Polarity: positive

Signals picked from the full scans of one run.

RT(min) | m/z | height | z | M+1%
10.33 | 137.967 | 5.1e0 | - | -
10.34 | 125.971 | 8.6e0 | - | -
10.34 | 101.070 | 7.1e0 | - | -
10.34 | 102.130 | 5.1e0 | - | -
10.34 | 103.967 | 4.1e0 | - | -
10.35 | 101.080 | 8.1e0 | - | -
10.36 | 184.986 | 3.2e1 | - | -
10.37 | 243.888 | 1.5e1 | - | -
10.37 | 127.968 | 5.1e0 | - | -
10.37 | 617.261 | 5.1e0 | - | -
10.38 | 113.014 | 1.5e1 | - | -
10.38 | 367.143 | 1.6e1 | - | -
10.38 | 453.245 | 2.0e0 | - | -
10.39 | 126.959 | 9.1e0 | - | -
10.40 | 115.970 | 2.3e1 | - | -
10.40 | 113.018 | 1.8e1 | - | -
10.40 | 100.959 | 6.1e0 | - | -
10.40 | 102.012 | 6.1e0 | - | -
10.40 | 492.272 | 5.7e0 | - | -
10.40 | 262.872 | 5.1e0 | - | -
10.42 | 184.987 | 3.1e1 | - | -
10.42 | 165.991 | 1.3e1 | - | -
10.42 | 102.035 | 4.3e0 | - | -
10.42 | 153.012 | 4.1e0 | - | -
10.43 | 303.886 | 1.3e1 | - | -
10.43 | 101.510 | 7.1e0 | - | -
10.43 | 677.375 | 5.1e0 | - | -
10.43 | 112.520 | 2.1e1 | - | -
10.43 | 169.981 | 1.5e1 | - | -
10.44 | 699.371 | 2.9e1 | - | -
10.44 | 335.262 | 2.5e1 | - | -
10.44 | 100.012 | 9.1e0 | - | -
10.44 | 101.503 | 5.7e0 | - | -
10.46 | 287.882 | 3.0e0 | - | -
10.47 | 367.150 | 2.5e1 | - | -
10.47 | 229.156 | 3.0e0 | - | -
10.48 | 354.282 | 2.3e1 | - | -
10.48 | 497.321 | 2.0e1 | - | -
10.48 | 101.008 | 3.0e0 | - | -
10.49 | 204.970 | 8.1e0 | - | -
10.49 | 223.987 | 7.1e0 | - | -
10.50 | 154.992 | 3.0e1 | - | -
10.50 | 306.902 | 6.1e0 | - | -
10.51 | 303.894 | 1.1e1 | - | -
10.51 | 391.300 | 6.1e0 | - | -
10.51 | 149.950 | 3.0e0 | - | -
10.51 | 342.836 | 2.0e0 | - | -
10.52 | 115.965 | 2.2e1 | - | -
10.52 | 390.324 | 6.1e0 | - | -
10.52 | 127.967 | 4.1e0 | - | -
10.53 | 117.965 | 8.1e0 | - | -
10.53 | 408.781 | 5.1e0 | - | -
10.54 | 101.012 | 5.1e0 | - | -
10.54 | 137.975 | 8.1e0 | - | -
10.54 | 285.916 | 2.0e0 | - | -
10.55 | 730.297 | 2.5e1 | - | -
10.55 | 125.962 | 9.8e0 | - | -
10.55 | 275.202 | 6.1e0 | - | -
10.56 | 111.524 | 2.4e1 | - | -
10.56 | 178.998 | 5.1e0 | - | -
10.56 | 262.226 | 2.0e0 | - | -
10.57 | 101.079 | 8.1e0 | - | -
10.57 | 103.958 | 3.0e0 | - | -
10.58 | 111.983 | 2.2e1 | - | -
10.58 | 240.886 | 5.4e0 | - | -
10.58 | 336.268 | 5.1e0 | - | -
10.59 | 165.992 | 7.7e0 | - | -
10.60 | 354.280 | 1.2e1 | - | -
10.60 | 240.102 | 6.1e0 | - | -
10.61 | 477.284 | 1.5e1 | - | -
10.62 | 160.972 | 5.1e0 | - | -
10.63 | 115.967 | 2.6e1 | - | -
10.63 | 157.006 | 9.5e0 | - | -
10.64 | 241.887 | 3.3e1 | - | -
10.64 | 169.979 | 1.9e1 | - | -
10.64 | 258.897 | 1.9e1 | - | -
10.64 | 138.986 | 6.2e0 | - | -
10.65 | 141.001 | 2.6e1 | - | -
10.65 | 176.978 | 4.1e0 | - | -
10.66 | 131.976 | 5.0e0 | - | -
10.67 | 159.969 | 1.5e1 | - | -
10.67 | 199.989 | 9.1e0 | - | -
10.67 | 102.029 | 7.1e0 | - | -
10.67 | 468.323 | 4.1e0 | - | -
10.67 | 116.974 | 4.1e0 | - | -
10.67 | 105.956 | 3.0e0 | - | -
10.68 | 700.362 | 8.1e0 | - | -
10.68 | 119.952 | 4.4e0 | - | -
10.68 | 102.509 | 3.0e0 | - | -
10.69 | 158.007 | 1.6e1 | - | -
10.69 | 354.280 | 1.1e1 | - | -
10.69 | 142.963 | 8.1e0 | - | -
10.70 | 182.985 | 2.5e1 | - | -
10.70 | 114.018 | 7.1e0 | - | -
10.70 | 595.298 | 5.1e0 | - | -
10.71 | 730.285 | 1.6e1 | - | -
10.71 | 112.963 | 1.2e1 | - | -
10.71 | 101.077 | 1.0e1 | - | -
10.71 | 699.369 | 1.3e1 | - | -
10.71 | 371.832 | 2.0e0 | - | -
